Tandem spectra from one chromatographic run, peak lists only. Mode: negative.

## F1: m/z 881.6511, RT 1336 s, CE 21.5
70.5457[999]
75.3946[153]
84.2982[150]
91.7127[140]
95.7106[156]
154.6148[169]
185.5426[148]
348.6651[199]
372.3931[159]
439.7786[158]

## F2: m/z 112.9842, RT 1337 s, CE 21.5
68.9942[999]
112.9842[85]

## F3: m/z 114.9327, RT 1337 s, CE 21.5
68.9942[166]
97.9298[116]
99.9243[679]
114.9327[999]

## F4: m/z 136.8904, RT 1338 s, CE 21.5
52.9932[22]
73.9670[19]
81.9568[21]
93.0332[236]
101.9730[24]
109.0279[23]
136.8905[999]

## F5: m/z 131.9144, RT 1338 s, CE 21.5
99.9244[60]
100.9323[63]
115.9193[999]

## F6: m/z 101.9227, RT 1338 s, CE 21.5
69.9061[72]
69.9103[230]
99.9243[999]
101.9227[771]

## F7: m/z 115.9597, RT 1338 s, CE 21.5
70.0917[85]
99.9243[999]
115.9616[48]

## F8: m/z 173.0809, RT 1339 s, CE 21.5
59.0123[47]
99.9241[71]
100.9318[22]
111.0801[621]
112.0833[29]
115.9195[44]
116.9271[61]
127.1112[26]
129.0540[20]
129.0911[46]
129.8779[138]
130.8511[17]
145.0356[20]
173.0809[999]

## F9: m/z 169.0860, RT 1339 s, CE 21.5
71.0487[101]
75.9786[28]
97.0643[85]
125.0592[91]
125.0958[999]
127.1161[26]
141.0903[28]
169.0861[523]

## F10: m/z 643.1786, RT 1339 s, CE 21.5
68.0835[24]
89.9462[22]
92.0252[22]
100.9321[173]
115.9193[491]
158.9743[999]
207.9049[23]
339.2478[23]
424.0557[24]

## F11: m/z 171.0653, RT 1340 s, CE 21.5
58.8952[67]
59.0631[59]
62.9950[65]
109.0640[82]
111.0804[86]
127.0752[999]
127.1115[263]
171.0654[492]

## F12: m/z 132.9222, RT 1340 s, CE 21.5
100.9321[78]
115.9193[999]
116.9195[47]
132.9222[180]

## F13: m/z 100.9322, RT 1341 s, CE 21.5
99.9243[327]
100.8989[7]
100.9246[309]
100.9321[999]
101.0229[6]

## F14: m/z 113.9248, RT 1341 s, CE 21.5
57.0331[27]
59.0486[25]
68.9164[384]
68.9942[855]
69.9976[774]
97.9299[118]
113.9249[999]

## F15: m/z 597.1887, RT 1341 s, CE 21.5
68.9942[23]
100.9322[186]
112.9840[123]
115.9193[504]
158.9744[999]
457.3444[21]

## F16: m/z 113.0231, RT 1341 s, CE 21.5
68.9942[999]

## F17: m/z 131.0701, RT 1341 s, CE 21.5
67.0929[56]
85.0644[214]
87.0436[637]
99.9243[371]
113.9248[999]
131.0701[441]

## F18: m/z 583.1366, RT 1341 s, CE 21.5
89.0872[103]
98.9473[103]
100.9320[283]
107.1218[99]
115.9195[899]
116.9577[117]
126.9872[116]
144.9223[999]
166.0229[106]
415.3407[118]
488.7824[136]

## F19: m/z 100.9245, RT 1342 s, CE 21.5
57.0329[15]
100.9246[999]

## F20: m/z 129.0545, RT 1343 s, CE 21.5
53.9995[149]
69.9046[160]
85.0279[999]
99.9242[380]
101.0228[262]
129.0541[277]

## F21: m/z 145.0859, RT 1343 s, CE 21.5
83.0487[66]
99.0800[43]
99.9241[55]
100.9321[564]
101.0592[55]
101.9325[81]
115.9193[999]
116.9194[132]
116.9272[54]
145.0859[59]

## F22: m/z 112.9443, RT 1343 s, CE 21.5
68.9942[999]

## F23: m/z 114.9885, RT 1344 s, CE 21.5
68.9942[456]
71.0487[44]
97.9300[141]
98.0236[23]
99.9243[999]
114.9884[34]

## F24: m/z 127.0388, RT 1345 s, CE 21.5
70.0912[999]
83.0487[375]
119.0736[83]
127.0393[138]

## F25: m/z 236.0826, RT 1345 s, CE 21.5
57.9470[66]
91.9299[218]
103.9190[243]
112.8425[72]
145.9298[94]
146.9368[84]
162.8916[99]
174.0089[271]
176.0242[845]
178.0402[999]
203.8661[112]
203.9402[321]
204.9395[352]
219.1555[167]
236.0830[351]

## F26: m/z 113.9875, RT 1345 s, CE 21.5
59.0486[34]
68.9942[999]
69.9976[844]
97.9298[95]
113.9876[183]

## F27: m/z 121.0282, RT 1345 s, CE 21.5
60.9208[23]
94.0284[70]
121.0282[999]

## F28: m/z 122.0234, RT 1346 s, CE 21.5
71.0075[238]
94.0284[480]
122.0235[999]

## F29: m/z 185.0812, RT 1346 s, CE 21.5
97.0647[60]
123.0801[90]
125.0957[262]
135.1436[41]
138.8896[52]
139.8885[70]
140.8988[709]
141.0909[760]
141.9044[66]
156.8937[999]
185.0813[589]

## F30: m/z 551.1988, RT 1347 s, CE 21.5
68.9942[108]
112.9842[999]

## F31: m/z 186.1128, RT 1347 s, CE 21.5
65.0656[19]
70.9695[96]
97.9137[19]
112.9847[19]
115.9194[17]
125.0958[709]
127.8870[17]
136.8885[16]
139.8885[42]
141.9038[35]
142.0690[15]
142.1221[16]
142.8970[125]
158.8921[207]
169.0124[15]
169.0859[24]
182.1561[21]
186.1127[999]

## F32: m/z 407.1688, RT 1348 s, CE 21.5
68.9944[99]
112.9843[999]
137.0690[51]
200.9946[52]
370.7084[49]

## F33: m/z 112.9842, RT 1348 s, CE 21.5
68.9942[999]
112.9842[96]

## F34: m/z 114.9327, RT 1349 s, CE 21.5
68.9943[331]
71.0485[24]
97.9299[94]
99.9244[658]
114.9327[999]

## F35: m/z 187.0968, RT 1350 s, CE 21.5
59.0122[19]
99.9241[19]
115.9194[17]
125.0598[13]
125.0959[515]
126.0993[31]
142.8967[82]
143.0703[26]
143.1066[20]
143.8979[136]
158.8919[139]
159.8928[197]
169.0862[16]
187.0969[999]

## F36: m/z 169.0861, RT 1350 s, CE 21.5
57.0723[28]
60.0662[22]
71.0485[78]
93.0194[22]
97.0642[62]
123.0801[26]
125.0592[85]
125.0959[999]
126.0992[42]
134.0786[28]
143.0654[24]
169.0860[522]

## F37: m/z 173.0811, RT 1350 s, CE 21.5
59.0123[58]
70.9068[78]
99.9242[77]
100.9318[33]
111.0802[599]
115.9194[77]
116.9270[109]
127.1120[20]
129.0544[25]
129.0909[68]
129.8781[149]
152.9970[24]
156.8940[28]
173.0810[999]

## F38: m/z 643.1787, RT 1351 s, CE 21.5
74.0969[31]
100.9321[229]
115.9194[558]
158.9745[999]
185.1876[34]
208.9174[37]

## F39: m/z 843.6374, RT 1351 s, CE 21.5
105.0800[722]
112.9851[766]
158.9750[999]
300.9250[887]
637.5026[859]
834.2546[910]

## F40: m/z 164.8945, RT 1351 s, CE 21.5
69.0490[28]
69.9077[184]
69.9121[123]
93.0333[36]
108.8633[27]
121.0281[292]
121.0648[72]
164.8952[999]

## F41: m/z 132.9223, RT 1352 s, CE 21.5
100.9322[60]
115.9194[999]
116.9195[42]
132.9222[198]

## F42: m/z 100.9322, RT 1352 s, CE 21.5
57.0332[7]
62.0191[5]
92.9597[6]
100.9322[999]

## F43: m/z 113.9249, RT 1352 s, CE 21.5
59.0487[35]
68.9166[519]
68.9942[999]
69.9976[866]
97.9299[114]
113.9249[917]

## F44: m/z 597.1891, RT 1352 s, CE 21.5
100.9321[182]
112.9841[137]
115.9193[473]
158.9744[999]

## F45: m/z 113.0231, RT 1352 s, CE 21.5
68.9943[999]

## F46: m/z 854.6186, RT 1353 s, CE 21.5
100.9321[148]
115.9194[391]
158.9745[999]

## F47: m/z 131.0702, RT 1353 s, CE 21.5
59.0125[101]
62.8868[87]
70.0992[881]
79.0593[79]
85.0645[388]
87.0436[908]
99.9242[407]
113.0229[109]
113.9248[999]
116.9548[96]
118.9633[87]
119.8397[105]
131.0703[583]

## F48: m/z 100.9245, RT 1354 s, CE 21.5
88.9981[18]
100.9246[999]

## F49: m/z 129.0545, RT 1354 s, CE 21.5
60.9217[190]
85.0280[999]
99.9243[395]
101.0225[412]
129.0542[259]

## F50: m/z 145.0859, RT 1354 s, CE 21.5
83.0489[71]
99.0802[60]
99.9244[65]
100.9322[342]
101.0595[88]
101.9323[29]
115.9194[999]
116.9195[96]
116.9273[48]
145.0853[73]

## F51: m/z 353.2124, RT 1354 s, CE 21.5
71.0971[103]
71.1013[49]
224.9167[36]
353.2123[999]

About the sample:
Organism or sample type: Solanum lycopersicum
Mass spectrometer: Thermo Q Exactive Plus Orbitrap
Preparation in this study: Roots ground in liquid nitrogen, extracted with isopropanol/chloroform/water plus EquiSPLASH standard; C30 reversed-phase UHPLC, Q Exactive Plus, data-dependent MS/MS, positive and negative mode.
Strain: Moneymaker
Material: roots
Treatment: control (no waterlogging)
Method: C30 reversed phase, negative mode
Extract: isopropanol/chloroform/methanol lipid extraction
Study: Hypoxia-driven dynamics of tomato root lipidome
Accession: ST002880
